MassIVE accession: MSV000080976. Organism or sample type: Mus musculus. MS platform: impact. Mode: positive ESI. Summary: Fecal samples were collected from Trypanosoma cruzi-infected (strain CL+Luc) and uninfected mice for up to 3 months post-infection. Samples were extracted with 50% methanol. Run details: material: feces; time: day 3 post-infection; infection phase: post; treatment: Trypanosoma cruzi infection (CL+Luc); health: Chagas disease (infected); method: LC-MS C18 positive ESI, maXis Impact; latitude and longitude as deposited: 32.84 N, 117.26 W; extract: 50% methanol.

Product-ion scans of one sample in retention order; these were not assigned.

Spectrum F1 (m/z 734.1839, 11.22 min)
strong (>30%): 117.0956 175.1371 389.2534 395.2529 409.2696 419.2623 424.2726 438.2877 447.2935 453.2931 467.3111 477.3048 482.3149 496.3317 505.3348 511.3356 525.3491 540.3567 563.3757 569.3793 593.3873 621.4167 651.4258 679.4575 686.8021 687.1379 687.4718 709.4703

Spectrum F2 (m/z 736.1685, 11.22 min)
strong (>30%): 736.1706
medium (5-30%): 117.0960 380.2469 389.2521 409.2691 424.2740 438.2878 447.2932 453.2938 467.3094 477.3040 482.3147 496.3281 505.3320 511.3371 540.3558 621.4154 679.4614 709.4706
weak (<5%): 175.1361 395.2525 419.2630 482.8183 525.3484 563.3716 569.3769 651.4286 687.1368

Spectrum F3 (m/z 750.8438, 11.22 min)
strong (>30%): 750.8450
medium (5-30%): 175.1366 409.2693 417.2646 438.2873 446.2861 447.2936 467.3091 475.3053 496.3303 504.3286 505.3319 533.3494 563.3754 621.4166 679.4565 737.5003
weak (<5%): 99.0855 117.0964 157.1264 380.2488 388.2443 389.2523 405.2498 417.7643 438.7918 463.2872 467.8078

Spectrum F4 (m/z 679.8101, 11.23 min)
strong (>30%): 117.0959 175.1363 233.1777 380.2461 389.2516 409.2688 438.2892 447.2928 467.3089 496.3297 505.3338 525.3519 563.3765 621.4175
medium (5-30%): 99.0857 115.0799 157.1081 157.1252 186.1281 313.2024 331.2104 371.2422 438.7917 467.8112 496.8332 554.3735 564.3798 677.4588

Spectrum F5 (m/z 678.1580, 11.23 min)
strong (>30%): 117.0957 389.2495 409.2686 438.2882 447.2937 467.3078 496.3318 505.3329 563.3751 621.4178 674.6990 674.9489 675.2001
medium (5-30%): 99.0852 157.1261 175.1351 233.1779 313.2022 371.2408 380.2488 409.7697 438.7914 467.8111 496.8331 525.3502 554.3746 674.4460 675.4529

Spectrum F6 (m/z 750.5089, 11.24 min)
strong (>30%): 750.5082
medium (5-30%): 117.0953 447.2912 467.3060 475.3068
weak (<5%): 99.0853 175.1360 380.2456 388.2444 389.2516 409.2673 417.2649 438.2888 446.2848 463.2862 475.8079 496.3286 504.3261 504.8277 505.3335 533.3464 562.3677 563.3743 621.4138 637.4140 679.4553 695.4513 737.4972

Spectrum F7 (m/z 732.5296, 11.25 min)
strong (>30%): 117.0947 157.1259 175.1354 380.2460 389.2499 395.2517 409.2665 419.2632 424.2719 424.7751 438.2880 447.2902 453.2936 467.3084 477.3021 482.3127 482.8149 496.3297 505.3324 511.3363 535.3443 540.3571 563.3732 593.3835 621.4128 651.4268 679.4579 709.4681

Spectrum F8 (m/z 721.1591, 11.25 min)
strong (>30%): 721.1573
medium (5-30%): 117.0946 409.2650 431.2781 438.2881 447.2921 460.3001 467.3067 489.3181 621.4144 665.4393 679.4542 701.4771 701.8113
weak (<5%): 373.2352 389.2520 402.2583 433.2811 460.8028 491.3192 496.3280 505.3320 518.3430 547.3590 549.3568 563.3752 607.4005 702.1434

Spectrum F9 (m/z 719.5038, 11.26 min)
strong (>30%): 117.0946 157.1253 175.1357 375.2368 389.2519 402.2621 409.2662 431.2785 433.2794 438.2860 447.2897 460.3010 467.3072 489.8248 496.3286 505.3368 547.3619 563.3730 607.3986 621.4185 665.4362 679.4571 701.4752 701.8089 716.1488 716.4836 716.8215 717.4913

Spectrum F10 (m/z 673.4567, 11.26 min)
strong (>30%): 87.0480 108.0894 117.0952 175.1355 233.1761 389.2498 447.2862 505.3322 555.3651 563.3739 621.4138 670.2015 670.4448 670.6940 670.9455 671.1977
medium (5-30%): 99.0868 115.0814 133.0888 157.1252 349.1804 395.2492 417.2661 461.2957 497.3188 591.3871 592.3773 665.4356

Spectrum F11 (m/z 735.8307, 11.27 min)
strong (>30%): 735.8320
medium (5-30%): 424.2726 482.3133
weak (<5%): 99.0852 117.0949 175.1359 361.2199 380.2463 389.2500 395.2513 409.2667 419.2610 438.2871 447.2907 453.2915 467.3082 477.3028 482.8127 496.3279 505.3305 511.3336 511.8345 540.3531 563.3735 621.4124 651.4265 679.4550 709.4657

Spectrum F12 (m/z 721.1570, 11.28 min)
strong (>30%): 721.1572
medium (5-30%): 117.0951 431.2792 438.2877 447.2923 460.3000 621.4118
weak (<5%): 175.1352 373.2370 375.2350 380.2468 389.2496 402.2575 409.2646 433.2744 467.3076 489.3211 491.3189 496.3285 496.8307 505.3328 518.3413 549.3583 563.3707 607.3991 665.4438 679.4561 701.8109

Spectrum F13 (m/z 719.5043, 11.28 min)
strong (>30%): 115.0796 117.0951 157.1252 175.1363 233.1765 375.2339 380.2468 389.2526 402.2591 409.2651 431.2784 438.2853 447.2900 460.2986 460.8015 467.3083 489.3199 491.3158 505.3322 518.3406 525.3491 547.3586 563.3702 607.3979 621.4161 665.4424 679.4557 716.4848

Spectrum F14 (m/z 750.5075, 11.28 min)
strong (>30%): 750.5082
medium (5-30%): 117.0952 447.2913 504.3263 679.4597 737.4968
weak (<5%): 99.0855 157.1249 175.1349 359.2221 388.2439 389.2478 405.2448 409.2661 417.2635 438.2863 446.2841 467.3070 467.8071 475.3053 496.3301 504.8270 505.3289 533.3445 562.3677 563.3737 621.4149 695.4490

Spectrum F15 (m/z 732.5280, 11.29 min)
strong (>30%): 99.0855 117.0951 175.1359 361.2187 380.2468 389.2501 395.2495 409.2675 419.2604 424.2707 438.2870 447.2906 453.2923 467.3081 477.3003 482.3123 482.8132 496.3290 505.3326 511.3362 525.3470 540.3555 563.3737 593.3839 621.4139 651.4256 679.4565 709.4648

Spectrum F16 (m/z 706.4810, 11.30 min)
strong (>30%): 687.1346 706.4807
medium (5-30%): 117.0953 175.1358 380.2452 389.2491 409.2684 438.2871 438.7874 447.2911 467.3070 467.8101 496.3310 505.3321 525.3498 563.3740 621.4147 679.4554 686.7993 687.4702 687.7993 703.2216 703.4715 703.7244
weak (<5%): 157.1252 496.8300 554.8707 702.9774

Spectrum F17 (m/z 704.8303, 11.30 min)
strong (>30%): 686.7991 687.1346 701.4758 701.8096 702.1450 702.4797
medium (5-30%): 117.0950 175.1366 233.1762 380.2465 389.2498 409.2665 438.2884 447.2925 467.3089 467.8080 496.3293 505.3329 525.3481 554.3725 563.3748 621.4139 679.4562 680.4575 687.4693 702.8157 702.9698 703.2211

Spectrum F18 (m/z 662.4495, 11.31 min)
strong (>30%): 117.0954 133.0898 175.1363 391.2225 410.2548 446.2812 447.2907 454.2835 461.2895 468.2984 475.3063 504.3271 505.3258 519.3287 525.3430 526.3464 533.3456 540.3549 554.3663 562.3659 569.3715 577.3690 609.3799 621.4146 659.4246 659.6828 659.9336 660.4474

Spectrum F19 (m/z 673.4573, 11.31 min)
strong (>30%): 108.0894 115.0788 117.0946 175.1360 447.2884 505.3279 525.3494 563.3691 621.4120 652.9299 653.1860 669.9354 670.1966 670.4420 670.7065 670.9495 671.1995
medium (5-30%): 157.1270 389.2514 409.2672 417.2554 424.7679 433.2751 438.2878 467.3099 482.3084 549.3496 665.4374

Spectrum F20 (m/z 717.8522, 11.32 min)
strong (>30%): 117.0949 175.1364 373.2374 375.2373 380.2467 389.2497 402.2593 409.2668 431.2794 433.2746 438.2876 447.2921 460.3017 460.8000 467.3088 489.3195 491.3165 496.3269 505.3325 518.3420 525.3481 547.3611 549.3572 563.3726 607.4011 621.4136 665.4399 679.4563

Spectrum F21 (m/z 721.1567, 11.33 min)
strong (>30%): 721.1570
medium (5-30%): 117.0955 409.2661 431.2812 438.2864 447.2915 460.2993 489.3209
weak (<5%): 175.1356 375.2353 380.2444 389.2488 402.2581 433.2766 467.3084 467.8088 491.3191 496.3272 505.3326 518.3410 525.3488 547.3635 549.3603 563.3729 607.3997 621.4136 665.4404 679.4568

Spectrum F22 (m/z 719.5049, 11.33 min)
strong (>30%): 117.0951 157.1259 175.1361 233.1767 375.2352 380.2454 389.2524 402.2591 409.2679 431.2796 433.2748 438.2858 447.2922 460.2996 467.3078 489.3231 491.3148 496.3275 505.3331 518.3430 525.3499 547.3595 549.3602 563.3743 607.4012 621.4149 665.4408 679.4566

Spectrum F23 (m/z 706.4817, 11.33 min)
strong (>30%): 706.4818
medium (5-30%): 117.0949 380.2447 389.2511 409.2677 438.2870 447.2909 467.3081 467.8090 496.3291 505.3333 525.3497 563.3740 621.4174 679.4561 686.8002 687.1360
weak (<5%): 175.1361 186.1265 351.2259 438.7885 496.8305 554.3701 622.4199 680.4584 687.4683 703.2222 703.4724

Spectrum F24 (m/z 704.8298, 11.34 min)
strong (>30%): 117.0950 175.1360 186.1270 233.1768 380.2448 389.2518 409.2675 438.2868 438.7894 447.2917 467.3064 496.3300 496.8315 505.3317 525.3493 563.3731 621.4155 679.4556 686.7993 687.1320 701.4774 701.8103 702.1423 702.4757 702.9687 703.2213
medium (5-30%): 467.8080 680.4575

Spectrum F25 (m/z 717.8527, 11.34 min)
strong (>30%): 117.0949 175.1363 186.1267 373.2375 375.2344 380.2467 389.2495 402.2596 409.2669 431.2800 433.2771 438.2871 447.2911 460.3011 467.3081 489.3203 491.3161 496.3301 505.3336 518.3423 525.3469 547.3599 549.3577 563.3756 607.3994 621.4136 665.4420 679.4556

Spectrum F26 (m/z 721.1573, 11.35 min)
strong (>30%): 721.1580
medium (5-30%): 438.2880 460.3006 467.3086
weak (<5%): 117.0953 175.1363 375.2359 380.2477 389.2509 402.2594 409.2674 431.2790 433.2766 447.2918 489.3220 489.8221 491.3174 496.3293 505.3332 518.3422 525.3498 547.3613 549.3592 563.3737 607.3994 621.4169 665.4422 679.4568

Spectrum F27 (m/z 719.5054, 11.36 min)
strong (>30%): 117.0954 157.1256 175.1359 373.2377 375.2357 380.2462 389.2510 402.2595 409.2670 431.2806 433.2749 438.2863 447.2896 460.3016 467.3078 489.3214 491.3160 496.3289 505.3330 518.3424 525.3503 547.3605 549.3593 563.3749 607.3995 621.4158 665.4417 679.4590

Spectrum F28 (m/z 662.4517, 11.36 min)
strong (>30%): 133.0899 144.0797 157.1275 175.1350 177.1163 186.1266 226.9535 233.1768 313.2004 409.2655 424.2666 433.2683 438.2884 447.2910 496.3306 505.3229 511.3369 511.8346 518.3364 547.3601 548.3525 555.3645 556.3474 563.3625 607.4070 621.4100 659.4341 659.9403

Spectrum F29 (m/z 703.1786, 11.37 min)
strong (>30%): 117.0952 175.1355 233.1770 313.2007 331.2092 351.2268 380.2456 389.2505 409.2668 409.7687 438.2860 438.7891 447.2912 467.3093 467.8096 496.3288 496.8309 505.3318 525.3493 554.3714 563.3727 621.4174 679.4562 680.4606 700.2138 700.4659 701.4747
medium (5-30%): 186.1271

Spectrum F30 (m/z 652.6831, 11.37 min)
strong (>30%): 652.6830
medium (5-30%): 117.0952 453.2936 483.3018
weak (<5%): 133.0911 157.1271 175.1355 377.2133 391.2267 417.2666 439.2804 461.2915 475.3022 482.3145 496.3241 497.3234 504.3215 505.3205 511.3323 518.3382 525.3440 540.3565 548.3531 555.3535 577.3752 584.3808 634.4244 649.4196
